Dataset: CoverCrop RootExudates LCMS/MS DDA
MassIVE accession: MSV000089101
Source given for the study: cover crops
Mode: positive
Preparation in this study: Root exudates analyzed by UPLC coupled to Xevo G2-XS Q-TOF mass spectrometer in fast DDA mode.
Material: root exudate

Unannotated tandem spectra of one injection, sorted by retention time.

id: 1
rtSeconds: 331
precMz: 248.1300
mass: [124.094, 221.164, 143.086, 174.028, 163.118, 231.139, 147.068, 183.109, 203.142, 172.112, 215.071, 77.049, 124.084, 132.087]
height: [100, 97, 87, 37, 36, 34, 28, 28, 28, 27, 26, 23, 23, 23]

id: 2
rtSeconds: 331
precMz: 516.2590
mass: [516.281]
height: [100]

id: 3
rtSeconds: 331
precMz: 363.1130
mass: [247.057, 157.082, 305.096, 363.117, 248.060, 305.155, 265.046, 266.094, 317.173, 123.092, 282.145, 216.061, 93.070, 305.106]
height: [100, 35, 24, 19, 17, 12, 11, 10, 10, 9, 9, 8, 8, 7]

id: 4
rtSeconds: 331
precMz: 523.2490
mass: [207.070, 429.123, 140.061, 495.271, 494.766, 99.083, 133.083, 494.285, 259.185, 268.208, 382.039, 423.202]
height: [100, 98, 96, 81, 73, 66, 61, 59, 58, 58, 58, 57]

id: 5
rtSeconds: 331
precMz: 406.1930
mass: [346.199, 293.137, 347.203, 233.115, 294.138, 154.083, 275.126, 124.096, 294.151, 274.148, 147.117, 83.018, 274.178, 342.210]
height: [100, 43, 17, 5, 4, 3, 3, 2, 2, 2, 2, 1, 1, 1]

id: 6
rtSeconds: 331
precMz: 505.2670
mass: [133.089, 89.058, 177.116, 144.073, 285.149, 219.137, 144.082, 371.179, 122.064, 179.132, 266.134, 131.071, 207.066, 323.102]
height: [100, 47, 44, 26, 17, 17, 15, 12, 11, 9, 8, 8, 8, 8]

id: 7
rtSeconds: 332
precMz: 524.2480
mass: [375.690, 248.176, 140.070, 281.098, 207.061, 466.198, 506.189, 157.102, 268.091, 424.157, 477.175, 399.231, 333.177, 357.278]
height: [100, 80, 67, 63, 44, 44, 44, 42, 42, 41, 40, 38, 37, 36]

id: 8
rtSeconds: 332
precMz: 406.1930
mass: [346.199, 293.136, 347.202, 233.115, 294.139, 275.130, 147.120, 154.082, 193.124, 149.139, 347.225]
height: [100, 34, 12, 5, 4, 3, 3, 2, 1, 1, 1]

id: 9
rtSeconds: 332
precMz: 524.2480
mass: [502.770, 494.783, 173.147, 150.036, 479.314, 502.252, 251.144, 351.059, 300.165, 483.176, 506.190, 147.120, 462.264, 238.079]
height: [100, 84, 81, 56, 50, 50, 48, 47, 46, 46, 45, 44, 44, 42]

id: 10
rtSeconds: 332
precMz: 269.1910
mass: [152.107, 124.113, 107.088, 100.111, 152.116, 83.086, 55.056, 97.103, 135.086, 125.115, 82.067, 135.077, 95.037, 125.095]
height: [100, 78, 26, 20, 19, 14, 10, 10, 8, 6, 5, 5, 5, 5]

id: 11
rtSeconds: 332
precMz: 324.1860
mass: [147.117, 91.056, 105.070, 121.103, 119.087, 324.185, 153.100, 165.126, 237.080, 107.094, 148.119, 223.132, 131.088, 81.073]
height: [100, 39, 25, 24, 24, 13, 11, 10, 9, 8, 8, 7, 7, 6]

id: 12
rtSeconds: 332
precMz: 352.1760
mass: [225.075, 215.995, 352.181, 180.152, 107.057, 70.067, 305.158, 278.172, 335.068, 264.110, 271.146, 234.161, 189.068, 86.030]
height: [100, 87, 86, 69, 64, 62, 61, 60, 60, 54, 49, 46, 45, 43]

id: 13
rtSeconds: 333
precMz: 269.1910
mass: [152.108, 124.113, 83.087, 125.100, 100.111, 97.100, 125.120, 79.058, 98.095, 100.118, 135.087, 79.052, 241.100, 125.113]
height: [100, 86, 21, 20, 20, 12, 12, 9, 7, 7, 6, 5, 5, 5]

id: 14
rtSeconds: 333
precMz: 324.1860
mass: [147.119, 105.071, 79.056, 119.087, 151.080, 165.131, 121.101, 237.127, 227.093, 279.087, 163.073, 121.107, 242.118, 91.053]
height: [100, 51, 30, 24, 23, 21, 21, 20, 19, 19, 16, 15, 14, 13]

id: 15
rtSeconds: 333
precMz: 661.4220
mass: [597.902, 597.309, 258.111]
height: [100, 95, 63]

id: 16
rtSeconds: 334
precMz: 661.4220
mass: [661.438, 661.318, 661.359]
height: [100, 1, 1]

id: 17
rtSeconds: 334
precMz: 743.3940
mass: [743.405, 327.227, 157.104, 584.711, 635.609, 615.246, 644.256, 722.268, 189.032, 611.240, 697.229, 617.666, 703.098, 726.249]
height: [100, 1, 1, 1, 1, 1, 1, 1, 1, 1, 1, 1, 1, 1]

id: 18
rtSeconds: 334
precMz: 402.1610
mass: [342.167, 343.172, 181.066, 303.202, 282.147, 305.156, 362.107, 217.026, 257.062, 199.100, 169.135, 226.014, 240.081, 87.041]
height: [100, 17, 3, 3, 3, 3, 2, 2, 2, 2, 2, 2, 2, 2]

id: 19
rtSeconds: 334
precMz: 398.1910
mass: [308.921, 100.116, 95.088, 265.058, 173.095, 245.177, 247.125, 138.064, 340.077, 149.031, 234.055, 149.139, 109.102, 125.032]
height: [100, 91, 56, 54, 53, 53, 50, 48, 43, 43, 43, 40, 36, 34]

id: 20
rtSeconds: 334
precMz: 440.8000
mass: [114.092, 228.162, 213.198, 397.320, 333.274, 423.208, 268.217, 266.216, 196.176, 119.094, 131.117, 283.250, 347.140, 210.143]
height: [100, 46, 33, 23, 23, 19, 19, 19, 18, 17, 17, 17, 16, 14]

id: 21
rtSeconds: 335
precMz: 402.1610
mass: [342.169, 343.171, 149.022, 331.218, 343.157, 253.085, 125.099, 249.176, 169.030, 262.154, 207.067, 145.103, 402.161, 281.156]
height: [100, 15, 5, 4, 4, 3, 3, 2, 2, 2, 2, 2, 2, 2]

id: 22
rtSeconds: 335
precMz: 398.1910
mass: [188.075, 398.185, 270.051, 283.114, 114.095, 257.058, 111.050, 299.182, 270.091, 109.103, 304.125, 245.072, 266.221, 265.102]
height: [100, 77, 68, 64, 62, 62, 56, 56, 52, 49, 48, 47, 46, 44]

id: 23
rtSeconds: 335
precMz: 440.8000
mass: [114.092, 149.033, 209.171, 155.138, 227.177, 210.144, 227.186, 115.100, 131.059, 266.205, 228.166, 235.110, 170.155, 405.220]
height: [100, 28, 26, 24, 24, 24, 23, 20, 19, 19, 16, 16, 15, 15]

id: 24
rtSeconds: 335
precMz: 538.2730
mass: [538.295]
height: [100]

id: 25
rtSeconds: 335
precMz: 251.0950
mass: [169.079, 210.137, 101.034, 223.081, 131.083, 110.043, 223.139, 223.095, 131.065, 208.091, 93.067, 233.168, 135.072, 156.019]
height: [100, 76, 65, 62, 61, 58, 55, 53, 43, 38, 37, 37, 35, 32]

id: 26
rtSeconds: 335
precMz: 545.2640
mass: [149.969, 372.109, 539.641, 502.677, 227.127, 517.291, 523.867, 227.136, 413.106, 481.389, 513.124, 134.097, 501.120, 505.214]
height: [100, 80, 74, 55, 54, 53, 53, 50, 48, 45, 39, 38, 38, 38]

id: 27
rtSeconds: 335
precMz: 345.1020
mass: [209.044, 345.105, 227.122, 299.184, 122.035, 268.225, 285.035, 167.063, 178.061, 133.096, 263.146, 302.239, 257.926, 306.025]
height: [100, 65, 27, 26, 23, 21, 20, 19, 19, 17, 17, 17, 14, 14]

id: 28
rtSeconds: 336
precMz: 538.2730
mass: [538.295]
height: [100]

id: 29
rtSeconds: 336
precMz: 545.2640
mass: [277.217, 133.091, 505.217, 335.751, 227.130, 419.143, 501.417]
height: [100, 92, 55, 38, 35, 33, 31]

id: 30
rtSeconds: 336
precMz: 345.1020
mass: [345.101, 209.047, 330.084, 329.070, 167.037, 330.067, 204.183, 263.143, 181.105, 245.134, 123.040, 149.047, 303.087, 210.053]
height: [100, 91, 22, 20, 17, 16, 15, 15, 14, 12, 10, 10, 9, 9]

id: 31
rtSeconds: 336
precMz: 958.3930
mass: [796.331, 560.250, 515.230, 722.305, 958.383, 797.334, 269.092, 677.283, 561.251, 778.327, 723.305, 768.335, 516.232, 779.332]
height: [100, 87, 68, 67, 53, 51, 45, 28, 24, 21, 18, 17, 13, 11]

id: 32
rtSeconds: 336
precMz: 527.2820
mass: [133.085, 144.078, 89.062, 177.112, 200.113, 166.085, 144.089, 486.360, 179.130, 207.070, 265.120, 133.095, 437.232, 221.146]
height: [100, 79, 64, 56, 30, 23, 22, 21, 18, 17, 17, 16, 15, 14]

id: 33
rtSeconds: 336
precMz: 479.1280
mass: [265.108, 207.064, 266.110, 149.020, 215.053, 375.107, 189.054, 421.109, 149.030, 305.100, 208.068, 461.162, 229.045, 420.277]
height: [100, 16, 12, 5, 4, 4, 4, 3, 3, 3, 2, 2, 1, 1]

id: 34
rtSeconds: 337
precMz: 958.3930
mass: [796.331, 560.251, 515.230, 722.304, 958.384, 269.092, 797.333, 723.308, 677.282, 778.321, 561.257, 516.231, 768.338, 779.328]
height: [100, 81, 64, 57, 57, 44, 43, 23, 23, 23, 20, 14, 12, 12]

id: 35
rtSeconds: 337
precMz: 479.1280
mass: [265.107, 207.063, 266.111, 215.056, 207.075, 421.113, 266.121, 375.115, 189.059, 208.070, 149.033, 305.103, 149.022, 461.146]
height: [100, 13, 9, 6, 5, 4, 3, 2, 2, 2, 2, 1, 1, 1]

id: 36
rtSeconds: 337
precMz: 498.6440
mass: [308.116, 418.142, 389.143, 390.132, 299.117, 390.151, 114.093, 97.029, 367.126, 367.143, 418.656, 87.048, 109.033, 146.060]
height: [100, 76, 44, 44, 23, 23, 23, 23, 22, 21, 19, 17, 16, 16]

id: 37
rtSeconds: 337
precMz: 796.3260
mass: [269.091, 796.334, 560.249, 515.223, 516.230, 515.242, 550.192, 532.181, 768.337, 561.254, 449.158, 270.100, 679.257, 398.154]
height: [100, 37, 31, 22, 16, 14, 9, 9, 8, 8, 6, 6, 6, 6]

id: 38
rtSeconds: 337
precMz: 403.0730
mass: [229.047, 207.066, 149.022, 171.007, 208.070, 185.061, 230.061, 135.046, 230.051, 127.016, 271.194, 176.038, 150.029, 185.086]
height: [100, 95, 79, 34, 11, 7, 7, 6, 5, 5, 5, 5, 5, 5]

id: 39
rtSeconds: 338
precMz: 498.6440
mass: [308.114, 389.147, 367.130, 417.650, 418.141, 390.138, 389.660, 277.097, 418.160, 353.131, 299.114, 114.094, 299.100, 85.028]
height: [100, 97, 68, 64, 50, 48, 35, 24, 23, 21, 19, 18, 17, 14]

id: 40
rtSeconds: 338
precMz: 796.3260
mass: [269.093, 515.230, 560.250, 796.335, 270.100, 532.186, 550.197, 449.152, 416.161, 561.252, 516.248, 516.226, 399.159, 679.261]
height: [100, 49, 27, 20, 15, 13, 13, 11, 11, 9, 7, 6, 6, 5]

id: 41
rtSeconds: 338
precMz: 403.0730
mass: [149.025, 229.047, 207.063, 207.072, 229.058, 171.006, 125.102, 171.016, 230.047, 344.187, 321.099, 208.068, 263.137, 185.052]
height: [100, 72, 65, 41, 26, 23, 10, 9, 8, 8, 7, 7, 6, 6]

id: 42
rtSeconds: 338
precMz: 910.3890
mass: [748.334, 512.255, 749.340, 281.130, 730.326, 512.240, 513.262, 731.322, 467.234, 720.331, 562.231, 730.347, 449.226, 449.142]
height: [100, 64, 42, 41, 37, 33, 29, 19, 18, 14, 14, 13, 9, 7]

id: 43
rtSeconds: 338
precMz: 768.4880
mass: [751.465, 133.086, 752.480, 177.114, 143.107, 265.161, 231.153, 113.102, 265.176, 275.180, 221.140, 89.057, 513.324, 425.279]
height: [100, 94, 63, 45, 22, 14, 13, 12, 12, 12, 12, 11, 11, 10]

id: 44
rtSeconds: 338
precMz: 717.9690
mass: [717.979, 474.397, 145.112, 665.749, 541.114, 696.512, 547.456, 367.171]
height: [100, 1, 1, 1, 1, 1, 1, 1]

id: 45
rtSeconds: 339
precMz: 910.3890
mass: [512.247, 748.330, 281.127, 730.308, 910.382, 720.335, 562.232, 749.319, 467.241, 749.344, 513.250, 674.317, 513.268, 730.341]
height: [100, 100, 62, 38, 37, 32, 24, 22, 21, 21, 20, 15, 13, 12]

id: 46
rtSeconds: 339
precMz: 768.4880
mass: [751.473, 752.480, 133.086, 275.189, 177.114, 177.107, 231.160, 177.124, 221.147, 89.060, 513.345, 363.248, 557.351, 469.302]
height: [100, 45, 35, 21, 17, 9, 9, 8, 8, 7, 7, 6, 6, 6]

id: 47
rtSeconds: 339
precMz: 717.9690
mass: [717.979, 711.476, 692.236, 708.633, 671.242, 551.183, 392.188]
height: [100, 1, 1, 1, 1, 1, 1]

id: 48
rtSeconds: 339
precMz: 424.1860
mass: [342.134, 190.086, 153.053, 343.145, 343.133, 153.063, 272.164, 313.109, 389.285, 123.045, 317.118, 145.102, 324.128, 158.057]
height: [100, 15, 15, 8, 6, 3, 2, 2, 2, 2, 2, 1, 1, 1]

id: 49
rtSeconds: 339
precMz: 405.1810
mass: [114.094, 217.150, 288.082, 324.213, 387.219, 157.103, 289.101, 348.204, 119.092, 271.131, 287.088, 158.122, 304.159, 365.105]
height: [100, 62, 54, 37, 36, 31, 31, 31, 30, 30, 30, 29, 26, 25]

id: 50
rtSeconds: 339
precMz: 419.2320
mass: [254.212, 114.095, 207.057, 337.233, 243.170, 401.249, 189.052, 257.135, 329.073, 361.150, 338.229, 362.164, 89.061, 382.674]
height: [100, 99, 96, 90, 85, 76, 75, 75, 68, 68, 62, 62, 61, 56]

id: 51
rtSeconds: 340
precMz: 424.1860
mass: [342.135, 153.056, 190.086, 343.139, 424.187, 259.107, 123.041, 285.151, 190.076, 130.069, 406.186, 95.093, 408.278, 242.089]
height: [100, 29, 11, 11, 7, 4, 3, 3, 3, 2, 2, 2, 2, 2]

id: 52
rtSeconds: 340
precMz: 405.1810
mass: [271.101, 375.658, 149.026, 207.072, 346.087, 323.251, 381.061, 388.289, 137.063, 267.111, 347.191, 167.083, 347.173, 189.061]
height: [100, 88, 84, 68, 65, 62, 56, 56, 53, 53, 52, 49, 48, 47]

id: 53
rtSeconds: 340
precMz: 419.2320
mass: [149.029, 401.212, 277.066, 227.147, 251.172, 314.992, 149.019, 226.192, 359.168, 318.062, 207.063, 114.090, 376.125, 323.745]
height: [100, 94, 48, 46, 44, 42, 40, 40, 40, 40, 39, 39, 36, 35]

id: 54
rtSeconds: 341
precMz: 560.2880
mass: [560.308]
height: [100]

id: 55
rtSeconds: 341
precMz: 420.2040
mass: [149.022, 207.064, 277.073, 189.054, 247.099, 335.109, 254.215, 265.109, 363.201, 335.125, 319.034, 402.259, 280.184, 294.212]
height: [100, 79, 70, 48, 36, 24, 14, 14, 14, 12, 11, 10, 9, 9]

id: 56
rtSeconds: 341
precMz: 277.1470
mass: [201.046, 271.031, 195.080, 68.054, 133.878, 277.148, 198.059, 77.038, 126.060, 166.057, 233.060, 201.059, 234.138, 57.066]
height: [100, 88, 82, 77, 77, 77, 71, 70, 64, 55, 52, 49, 48, 45]

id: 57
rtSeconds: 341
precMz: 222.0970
mass: [207.104, 207.114, 165.073, 206.094, 166.071, 208.109, 179.097, 148.051, 192.089, 165.061, 57.035, 206.105, 178.067, 105.070]
height: [100, 39, 20, 18, 16, 14, 9, 9, 8, 8, 7, 7, 7, 6]

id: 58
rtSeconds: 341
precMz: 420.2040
mass: [189.055, 277.072, 149.023, 207.066, 403.225, 247.091, 362.167, 254.211, 133.029, 149.033, 402.197, 215.089, 403.169, 299.059]
height: [100, 92, 83, 70, 51, 32, 30, 26, 25, 21, 20, 19, 17, 16]

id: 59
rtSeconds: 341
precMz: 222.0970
mass: [207.106, 206.095, 147.098, 152.073, 208.109, 139.945, 96.977, 165.095, 122.084, 153.072, 83.985, 148.114, 165.065, 177.070]
height: [100, 24, 14, 11, 8, 8, 7, 6, 5, 5, 5, 5, 5, 5]

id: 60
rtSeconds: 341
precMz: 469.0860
mass: [237.076, 193.050, 238.078, 321.097, 149.027, 215.120, 248.227]
height: [100, 28, 8, 4, 3, 1, 1]

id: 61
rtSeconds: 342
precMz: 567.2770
mass: [538.797, 319.150, 550.309, 550.342, 529.305, 89.062, 381.212, 362.114, 121.033, 366.156]
height: [100, 79, 63, 56, 50, 49, 43, 40, 39, 38]

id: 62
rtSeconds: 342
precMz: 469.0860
mass: [237.076, 193.050, 238.082, 149.024, 194.055, 321.091]
height: [100, 39, 8, 4, 3, 2]

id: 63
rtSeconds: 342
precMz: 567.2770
mass: [89.061, 538.288, 550.147, 529.422, 348.195, 136.059, 550.207, 538.795, 290.204, 409.790, 277.307, 326.172, 549.304, 463.651]
height: [100, 78, 78, 75, 64, 62, 62, 57, 55, 51, 49, 49, 48, 46]

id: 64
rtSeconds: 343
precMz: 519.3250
mass: [95.033, 191.112, 326.149, 484.065, 385.729, 423.246, 420.270, 137.073, 315.082, 460.147, 375.304, 208.147, 490.801, 180.107]
height: [100, 58, 51, 41, 39, 39, 38, 37, 35, 35, 30, 28, 28, 27]

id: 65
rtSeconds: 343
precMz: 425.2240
mass: [327.090, 85.067, 407.207, 107.087, 379.168, 275.176, 123.081, 193.964, 114.091, 128.069, 303.077, 276.176, 241.125, 347.122]
height: [100, 10, 9, 7, 6, 6, 6, 6, 6, 6, 6, 6, 5, 5]

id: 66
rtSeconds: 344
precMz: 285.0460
mass: [225.055, 229.086, 137.022, 175.037, 137.031, 270.057, 257.081, 257.092, 214.061, 133.061, 207.058, 252.047, 253.053, 242.062]
height: [100, 62, 54, 36, 29, 28, 22, 17, 17, 16, 14, 14, 14, 13]

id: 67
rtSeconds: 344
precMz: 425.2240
mass: [327.089, 99.048, 269.084, 309.176, 312.279, 204.146, 121.100, 114.094, 149.025, 186.925, 367.163, 111.048, 408.333, 114.089]
height: [100, 16, 15, 8, 8, 7, 6, 6, 6, 6, 6, 6, 6, 5]

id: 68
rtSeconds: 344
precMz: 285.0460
mass: [225.056, 137.022, 229.090, 137.029, 226.059, 242.058, 229.078, 148.049, 257.082, 252.041, 253.060, 168.088, 270.048, 107.052]
height: [100, 71, 49, 37, 29, 20, 19, 18, 17, 17, 16, 15, 15, 14]

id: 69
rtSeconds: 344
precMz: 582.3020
mass: [582.321, 582.367, 582.411]
height: [100, 1, 1]

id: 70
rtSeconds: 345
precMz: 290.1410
mass: [138.099, 167.055, 178.082, 105.071, 161.089, 205.062, 165.115, 123.047, 263.113, 202.097, 221.841, 173.130, 212.083, 233.121]
height: [100, 66, 65, 62, 52, 44, 42, 41, 37, 34, 34, 33, 31, 31]

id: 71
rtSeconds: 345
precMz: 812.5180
mass: [795.499, 133.087, 177.111, 796.503, 89.060, 275.186, 113.097, 177.124, 319.220, 221.138, 812.513, 557.359, 707.455, 143.108]
height: [100, 69, 39, 37, 25, 23, 18, 16, 13, 10, 10, 10, 10, 8]

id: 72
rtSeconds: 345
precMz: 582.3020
mass: [582.321]
height: [100]

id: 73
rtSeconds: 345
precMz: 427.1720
mass: [258.867, 387.188, 328.093, 270.096, 292.232, 384.173, 327.080, 242.964, 324.171, 211.093, 285.139, 107.049, 292.207, 241.199]
height: [100, 79, 78, 76, 71, 71, 66, 65, 59, 56, 56, 55, 55, 54]

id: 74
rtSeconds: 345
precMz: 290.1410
mass: [129.073, 127.055, 171.071, 208.133, 244.814, 151.035, 110.106, 209.163, 170.108, 188.150, 148.117, 150.023, 209.116, 83.052]
height: [100, 40, 28, 26, 26, 26, 24, 24, 23, 23, 21, 21, 21, 20]

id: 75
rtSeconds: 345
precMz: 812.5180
mass: [795.501, 796.491, 133.088, 177.111, 796.519, 812.520, 275.185, 143.102, 265.168, 133.082, 103.045, 359.962, 231.161, 790.876]
height: [100, 39, 33, 24, 22, 20, 15, 14, 13, 12, 9, 9, 9, 9]

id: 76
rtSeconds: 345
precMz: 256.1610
mass: [138.092, 110.097, 83.086, 111.081, 100.113, 139.076, 93.070, 210.187, 128.109, 139.099, 95.083, 55.056, 128.103, 111.102]
height: [100, 74, 55, 33, 28, 27, 23, 15, 10, 7, 6, 5, 5, 5]

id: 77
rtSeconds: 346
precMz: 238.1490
mass: [110.099, 83.086, 93.071, 111.079, 179.166, 138.089, 95.088, 83.091, 93.075, 100.114, 138.096, 77.038, 169.103, 222.128]
height: [100, 61, 31, 26, 19, 17, 16, 15, 15, 15, 14, 14, 12, 11]

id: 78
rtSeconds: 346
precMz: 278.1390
mass: [201.047, 162.091, 261.200, 243.194, 243.186, 173.057, 129.076, 233.215, 134.095, 136.112, 173.048, 197.127, 233.202, 185.217]
height: [100, 14, 10, 4, 4, 3, 3, 3, 3, 2, 2, 2, 2, 1]

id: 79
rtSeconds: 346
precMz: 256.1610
mass: [138.092, 110.097, 83.085, 111.081, 93.071, 128.107, 139.076, 100.112, 91.056, 83.092, 210.186, 95.087, 139.094, 69.070]
height: [100, 60, 25, 22, 20, 18, 18, 10, 10, 9, 7, 6, 6, 5]

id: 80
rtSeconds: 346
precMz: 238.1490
mass: [110.098, 83.086, 111.080, 83.091, 93.065, 93.073, 138.093, 69.069, 222.124, 222.134, 86.100, 100.112, 91.051, 95.085]
height: [100, 47, 33, 21, 19, 18, 16, 15, 14, 13, 12, 10, 10, 9]

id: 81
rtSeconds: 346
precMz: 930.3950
mass: [930.389, 515.230, 768.337, 722.305, 269.092, 560.252, 677.283, 723.309, 769.342, 516.233, 431.145, 561.256, 678.292, 750.325]
height: [100, 61, 52, 51, 43, 38, 28, 18, 16, 11, 11, 11, 8, 6]

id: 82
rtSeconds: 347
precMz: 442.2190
mass: [114.097, 212.204, 294.170, 223.138, 355.154, 261.133]
height: [100, 81, 76, 71, 62, 48]

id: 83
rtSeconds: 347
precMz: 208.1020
mass: [84.961, 108.045, 80.050, 109.051, 105.067, 120.958, 194.094, 151.038, 168.092, 125.883, 126.056, 165.065, 121.032, 93.058]
height: [100, 70, 16, 3, 2, 2, 2, 2, 2, 2, 2, 2, 2, 1]

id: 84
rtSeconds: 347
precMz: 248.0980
mass: [149.025, 166.049, 166.058, 123.051, 105.034, 79.054, 121.029, 150.025, 55.057, 123.042, 77.040, 167.058, 108.048, 124.046]
height: [100, 33, 13, 12, 9, 9, 9, 8, 3, 3, 2, 2, 2, 2]

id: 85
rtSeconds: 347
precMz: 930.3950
mass: [930.388, 722.303, 515.229, 768.337, 269.092, 560.250, 677.282, 769.340, 723.309, 516.235, 431.144, 561.253, 678.289, 750.327]
height: [100, 75, 73, 55, 47, 44, 32, 24, 23, 18, 15, 11, 10, 10]

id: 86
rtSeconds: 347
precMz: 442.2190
mass: [425.251, 114.095, 268.716, 324.243, 407.228, 178.138, 138.095, 156.069, 177.179, 232.171, 396.145, 154.089, 407.340, 298.173]
height: [100, 62, 58, 58, 56, 54, 52, 52, 52, 51, 51, 50, 48, 46]

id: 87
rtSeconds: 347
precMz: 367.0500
mass: [213.171, 349.198, 211.097, 309.173, 265.144, 286.184, 350.076, 352.052, 279.160, 183.039, 321.214, 307.189, 307.155, 107.085]
height: [100, 70, 62, 59, 58, 57, 56, 56, 50, 46, 45, 43, 40, 39]

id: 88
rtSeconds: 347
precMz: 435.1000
mass: [229.048, 207.066, 149.026, 171.006, 230.050, 230.059, 185.056, 229.076, 171.018, 208.076, 150.026, 304.176, 153.833, 418.330]
height: [100, 34, 20, 11, 5, 4, 3, 3, 2, 2, 2, 1, 1, 1]

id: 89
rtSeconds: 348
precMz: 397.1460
mass: [337.153, 338.151, 129.053, 277.069, 178.056, 122.106, 278.079, 242.123, 277.081, 282.002, 242.112, 203.188, 118.090, 107.088]
height: [100, 15, 10, 9, 7, 5, 5, 4, 4, 4, 4, 4, 3, 3]

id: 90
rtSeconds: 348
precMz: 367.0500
mass: [352.061, 349.066, 327.094, 321.168, 353.057, 185.014, 197.157, 191.102, 249.147, 214.055, 221.078, 95.086, 107.084, 149.065]
height: [100, 81, 74, 69, 68, 63, 55, 49, 49, 45, 45, 44, 44, 44]

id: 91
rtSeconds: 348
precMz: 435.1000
mass: [229.048, 207.067, 149.021, 149.030, 171.016, 230.053, 171.003, 391.179, 230.065, 114.091, 117.078, 391.165, 418.268, 230.077]
height: [100, 22, 15, 10, 5, 5, 4, 3, 2, 2, 2, 2, 1, 1]
